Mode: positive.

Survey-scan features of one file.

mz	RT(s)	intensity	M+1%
406.330	1061	4.5e1	-
839.824	1061	3.2e1	-
484.484	1061	2.7e1	-
517.444	1061	2.1e1	-
1518.675	1061	2.1e1	-
486.497	1061	2.1e1	-
692.688	1062	6.9e1	-
663.639	1062	6.6e1	-
661.635	1062	6.3e1	-
671.609	1062	5.9e1	-
706.713	1062	5.7e1	-
528.544	1062	3.3e1	-
991.802	1062	2.9e1	-
756.740	1062	2.7e1	-
855.816	1062	2.4e1	-
677.655	1062	6.6e1	-
628.578	1062	6.5e1	-
605.894	1062	4.9e1	-
687.656	1062	4.0e1	-
1246.752	1062	3.9e1	-
635.863	1062	2.3e1	-
520.482	1063	5.6e1	-
532.473	1063	4.7e1	-
728.704	1063	4.4e1	-
519.460	1063	3.1e1	-
907.808	1063	2.8e1	-
749.727	1063	2.0e1	-
663.650	1063	7.2e1	-
614.560	1063	7.2e1	-
496.476	1063	6.0e1	-
643.581	1063	5.9e1	-
469.921	1063	5.7e1	-
520.476	1063	5.1e1	-
533.471	1063	3.8e1	-
938.770	1063	3.7e1	-
478.423	1063	2.6e1	-
673.624	1064	6.7e1	-
611.624	1064	5.4e1	-
673.877	1064	4.6e1	-
612.529	1064	4.1e1	-
719.704	1064	3.3e1	-
399.303	1064	2.1e1	-
446.893	1064	1.9e1	-
642.580	1064	7.1e1	-
716.691	1064	5.5e1	-
655.584	1064	5.1e1	-
544.489	1064	3.1e1	-
1414.672	1064	1.8e1	-
687.632	1065	6.4e1	-
563.523	1065	6.2e1	-
597.610	1065	5.5e1	-
700.666	1065	5.5e1	-
570.587	1065	4.8e1	-
724.670	1065	3.9e1	-
611.510	1065	3.3e1	-
447.900	1065	2.6e1	-
502.442	1065	2.2e1	-
686.434	1065	2.0e1	-
645.602	1065	7.0e1	-
659.612	1065	6.9e1	-
572.514	1065	6.5e1	-
670.616	1065	6.5e1	-
704.694	1065	6.3e1	-
629.566	1065	6.0e1	-
1042.783	1065	5.5e1	-
584.607	1065	4.9e1	-
506.460	1065	4.7e1	-
401.940	1065	3.8e1	-
511.495	1065	3.6e1	-
509.470	1065	3.4e1	-
421.329	1065	3.4e1	-
1142.712	1065	2.8e1	-
703.873	1065	2.2e1	-
601.534	1066	6.2e1	-
639.656	1066	5.6e1	-
535.498	1066	5.0e1	-
531.462	1066	4.7e1	-
545.466	1066	3.7e1	-
129.987	1066	3.5e1	-
480.440	1066	3.3e1	-
105.954	1066	3.2e1	-
466.435	1066	2.6e1	-
686.652	1066	6.8e1	-
556.568	1066	5.1e1	-
569.572	1066	4.8e1	-
698.651	1066	4.6e1	-
537.906	1066	4.0e1	-
1081.818	1066	3.1e1	-
513.526	1066	2.3e1	-
553.544	1067	6.9e1	-
684.629	1067	5.9e1	-
539.525	1067	5.5e1	-
537.515	1067	5.2e1	-
494.466	1067	3.9e1	-
523.497	1068	3.6e1	-
484.822	1069	3.1e1	-
107.963	1069	5.9e1	-
359.802	1069	3.3e1	-
137.962	1070	6.3e1	-
475.722	1070	3.4e1	-
263.870	1070	3.1e1	-
178.990	1070	2.9e1	-
114.971	1071	5.9e1	-
280.905	1071	2.0e1	-
136.461	1071	1.3e1	-
391.784	1071	2.8e1	-
592.642	1071	2.2e1	-
341.808	1071	2.2e1	-
171.990	1072	4.8e1	-
239.885	1073	6.3e1	-
394.777	1073	1.2e1	-
239.889	1073	5.7e1	-
531.679	1073	1.5e1	-
346.795	1073	1.3e1	-
213.889	1074	6.9e1	-
293.856	1074	6.7e1	-
356.813	1074	1.2e1	-
201.975	1074	4.7e1	-
163.992	1074	2.8e1	-
295.863	1074	2.5e1	-
127.968	1074	2.1e1	-
175.947	1074	2.0e1	-
110.962	1074	1.3e1	-
408.788	1075	6.1e1	-
145.930	1075	4.6e1	-
176.967	1075	3.5e1	-
276.888	1075	3.3e1	-
109.020	1075	2.7e1	-
133.925	1075	2.0e1	-
112.959	1076	7.4e1	-
171.994	1076	6.3e1	-
363.795	1076	4.5e1	-
153.947	1076	2.5e1	-
180.987	1076	1.4e1	-
146.979	1076	3.3e1	-
416.765	1077	1.8e1	-
427.766	1077	1.7e1	-
140.958	1077	2.9e1	-
387.824	1077	2.0e1	-
103.956	1077	1.9e1	-
406.795	1077	1.5e1	-
361.795	1077	1.2e1	-
310.844	1078	5.7e1	-
451.781	1078	2.4e1	-
102.506	1078	1.6e1	-
206.428	1078	1.5e1	-
507.727	1078	1.3e1	-
338.844	1078	6.5e1	-
110.520	1078	4.5e1	-
305.867	1079	6.2e1	-
185.959	1079	6.0e1	-
293.851	1079	5.1e1	-
410.771	1079	3.5e1	-
134.472	1079	1.9e1	-
426.844	1079	1.9e1	-
186.457	1079	1.4e1	-
210.922	1079	6.6e1	-
185.963	1079	4.6e1	-
309.849	1079	3.6e1	-
144.933	1079	1.8e1	-
386.833	1080	4.6e1	-
223.912	1080	3.1e1	-
126.965	1080	2.1e1	-
127.454	1080	1.8e1	-
500.765	1080	1.5e1	-
275.886	1080	4.2e1	-
232.957	1080	1.3e1	-
609.632	1081	1.5e1	-
165.447	1081	6.2e1	-
415.754	1081	3.4e1	-
369.747	1081	1.3e1	-
338.839	1082	6.3e1	-
139.988	1082	3.0e1	-
332.870	1082	2.2e1	-
100.507	1082	2.7e1	-
531.764	1082	2.6e1	-
126.970	1082	2.2e1	-
301.834	1082	1.9e1	-
153.948	1082	1.7e1	-
145.980	1082	1.7e1	-
111.522	1082	1.0e1	-
335.798	1082	1.0e1	-
185.959	1083	5.2e1	-
335.869	1083	2.1e1	-
209.917	1083	1.2e1	-
654.625	1083	1.6e1	-
122.965	1083	1.4e1	-
127.965	1083	1.3e1	-
310.847	1084	5.4e1	-
305.873	1084	5.0e1	-
134.473	1084	1.5e1	-
338.841	1084	5.0e1	33
140.960	1084	2.2e1	-
509.718	1084	1.6e1	-
414.741	1085	6.3e1	-
263.867	1085	2.8e1	-
275.889	1085	3.8e1	-
171.991	1085	3.6e1	-
363.790	1085	3.4e1	-
126.966	1085	2.4e1	-
112.017	1085	2.2e1	-
145.930	1086	3.3e1	-
295.844	1086	2.4e1	-
260.875	1086	2.7e1	-
244.870	1086	2.1e1	-
318.797	1086	1.9e1	-
115.967	1087	4.6e1	-
153.944	1087	1.8e1	-
254.854	1087	1.2e1	-
143.959	1087	4.4e1	-
408.783	1087	3.4e1	-
136.457	1087	1.0e1	-
112.960	1088	4.5e1	-
117.961	1088	1.4e1	-
144.934	1088	2.7e1	-
137.965	1088	1.5e1	-
263.862	1089	3.4e1	-
439.766	1089	1.2e1	-
186.419	1089	1.0e1	-
136.462	1090	1.2e1	-
159.970	1090	7.0e1	-
217.866	1090	1.1e1	-
165.445	1091	2.6e1	-
134.473	1091	1.1e1	-
369.743	1091	1.1e1	-
264.867	1092	1.1e1	-
111.969	1093	6.1e1	-
338.845	1093	3.9e1	-
244.876	1093	1.8e1	-
217.856	1093	1.1e1	-
144.980	1093	1.3e1	-
234.942	1094	3.9e1	-
291.857	1094	1.2e1	-
210.922	1094	1.7e1	-
131.934	1094	1.6e1	-
146.944	1094	1.4e1	-
125.969	1095	1.2e1	-
276.896	1095	1.9e1	-
131.969	1095	1.7e1	-
117.939	1096	3.0e1	-
304.888	1096	1.5e1	-
241.885	1097	1.9e1	-
111.017	1097	1.5e1	-
153.943	1097	1.2e1	-
145.936	1098	4.6e1	-
100.510	1099	1.2e1	-
186.953	1099	5.3e1	-
156.970	1099	1.9e1	-
100.932	1099	1.5e1	-
408.791	1100	2.1e1	-
195.914	1100	1.2e1	-
159.966	1100	4.8e1	-
334.871	1100	1.8e1	-
184.982	1100	1.2e1	-
114.970	1102	3.4e1	-
111.021	1102	1.3e1	-
117.934	1102	3.6e1	-
146.938	1102	1.7e1	-
310.852	1103	2.6e1	-
112.958	1103	2.0e1	-
159.970	1103	4.3e1	-
107.950	1104	1.5e1	-
100.935	1104	1.7e1	-
193.922	1105	5.0e1	-
114.966	1105	2.9e1	-
145.927	1105	3.3e1	-
137.963	1105	1.3e1	-
159.965	1106	3.8e1	-
100.930	1106	2.0e1	-
236.936	1106	1.3e1	-
210.924	1107	1.4e1	-
139.961	1108	4.5e1	-
135.940	1108	2.5e1	-
275.890	1109	1.5e1	-
234.956	1109	1.1e1	-
236.943	1110	1.0e1	-
159.966	1111	3.6e1	-
117.937	1112	4.3e1	-
100.931	1112	2.0e1	-
111.965	1112	1.9e1	-
107.959	1112	1.8e1	-
130.967	1113	6.5e1	-
114.972	1113	2.0e1	-
100.934	1114	2.2e1	-
414.743	1114	1.5e1	-
193.921	1114	4.0e1	-
258.887	1114	3.7e1	-
145.934	1115	4.5e1	-
130.963	1115	4.9e1	-
139.961	1115	2.6e1	-
182.971	1115	2.2e1	-
263.866	1116	2.3e1	-
112.955	1116	1.1e1	-
101.962	1116	1.0e1	-
117.933	1119	3.8e1	-
111.966	1119	1.3e1	-
114.966	1120	1.9e1	-
142.962	1121	2.9e1	-
139.962	1121	3.2e1	-
163.940	1122	1.8e1	-
140.994	1122	1.2e1	-
128.951	1122	5.0e1	-
115.964	1122	1.0e1	-
246.862	1123	2.0e1	-
236.939	1123	1.0e1	-
142.959	1124	2.7e1	-
128.952	1126	4.7e1	-
135.945	1126	3.2e1	-
130.967	1127	4.9e1	-
193.916	1127	2.0e1	-
145.927	1129	3.5e1	-
414.747	1129	1.4e1	-
139.959	1129	2.1e1	-
107.951	1130	2.2e1	-
142.959	1130	2.2e1	-
235.873	1130	1.2e1	-
338.837	1131	1.0e1	-
114.971	1131	1.4e1	-
118.943	1133	6.0e1	-
408.786	1134	1.1e1	-
143.955	1136	3.9e1	-
107.947	1137	1.6e1	-
135.944	1138	3.4e1	11
263.864	1138	1.4e1	-
163.938	1139	2.2e1	-
142.959	1139	1.6e1	-
159.971	1141	2.0e1	-
128.949	1142	4.1e1	-
146.936	1142	3.0e1	-
186.955	1142	2.2e1	-
135.946	1143	3.9e1	-
186.951	1143	2.1e1	-
258.881	1144	1.9e1	-
139.962	1144	1.5e1	-
149.962	1147	1.4e1	-
113.965	1148	5.7e1	-
143.961	1150	3.2e1	-
142.962	1150	1.5e1	-
195.912	1150	1.4e1	-
145.934	1151	3.2e1	-
105.960	1151	1.1e1	-
145.929	1151	4.1e1	-
118.940	1152	4.9e1	-
139.958	1153	1.1e1	-
193.914	1154	1.1e1	-
146.939	1156	2.5e1	-
118.943	1157	4.7e1	-
100.934	1157	1.8e1	-
145.933	1158	5.0e1	-
139.960	1160	1.8e1	-
186.954	1162	2.9e1	-
158.963	1162	6.6e1	-
163.937	1163	1.6e1	-
118.940	1163	4.1e1	-
143.956	1166	3.0e1	-
